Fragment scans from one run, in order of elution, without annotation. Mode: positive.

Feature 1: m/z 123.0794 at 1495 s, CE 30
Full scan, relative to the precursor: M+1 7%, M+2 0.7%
82.053 999
94.745 22
87.666 21
72.741 20

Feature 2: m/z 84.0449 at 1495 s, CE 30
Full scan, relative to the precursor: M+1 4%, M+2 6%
84.045 999
56.050 342
53.003 11

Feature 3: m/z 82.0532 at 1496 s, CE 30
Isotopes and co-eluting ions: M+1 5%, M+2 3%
82.053 999
55.038 834
54.035 362
67.030 353
53.998 258
65.060 180

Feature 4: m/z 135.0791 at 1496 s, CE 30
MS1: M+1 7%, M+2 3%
93.045 999
94.053 749
135.079 461
108.043 108
84.032 82
83.025 30
107.086 30
95.061 28
108.069 22

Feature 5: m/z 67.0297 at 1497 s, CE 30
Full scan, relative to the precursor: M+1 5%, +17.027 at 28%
67.030 999
67.055 14
67.065 6

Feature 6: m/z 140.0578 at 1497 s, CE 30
58.029 999
140.058 756
81.022 392
99.056 226
69.993 97
99.032 62
122.048 51
57.045 40
98.072 31
122.071 22

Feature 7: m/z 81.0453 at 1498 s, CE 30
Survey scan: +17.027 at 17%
54.035 999
81.045 309
79.055 36
53.998 24

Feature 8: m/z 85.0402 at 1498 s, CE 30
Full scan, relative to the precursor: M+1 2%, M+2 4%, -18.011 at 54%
85.040 999
57.034 21
67.055 12
57.054 12
57.045 6
57.071 6

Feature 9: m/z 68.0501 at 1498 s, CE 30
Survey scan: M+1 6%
68.050 999
68.033 406
68.027 91
67.030 8

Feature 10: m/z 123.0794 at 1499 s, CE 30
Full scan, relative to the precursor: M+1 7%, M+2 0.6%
82.053 999
123.079 40
89.160 22
59.566 21
64.137 21

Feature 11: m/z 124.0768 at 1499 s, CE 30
83.061 999
83.056 486
82.053 462
59.008 144

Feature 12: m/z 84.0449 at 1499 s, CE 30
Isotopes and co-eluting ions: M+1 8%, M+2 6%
84.045 999
56.050 331
53.003 9

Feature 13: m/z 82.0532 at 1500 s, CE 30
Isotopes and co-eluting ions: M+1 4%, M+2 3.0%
82.053 999
55.038 720
67.030 312
54.035 279
50.913 130

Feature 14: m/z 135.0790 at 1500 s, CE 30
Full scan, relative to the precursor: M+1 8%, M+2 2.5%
93.045 999
94.053 731
135.079 421
84.032 98
108.043 72
83.024 37
68.037 33
108.068 25
107.086 24
79.055 20

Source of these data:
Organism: Mus musculus
Instrument: Thermo Q Exactive HF-X Orbitrap
Extract: acetonitrile/methanol/water 4/4/2
Treatment: fasting 18 h
Method: HILIC positive mode
Material: Liver
Genotype: hepatic Pptc7 knockout
This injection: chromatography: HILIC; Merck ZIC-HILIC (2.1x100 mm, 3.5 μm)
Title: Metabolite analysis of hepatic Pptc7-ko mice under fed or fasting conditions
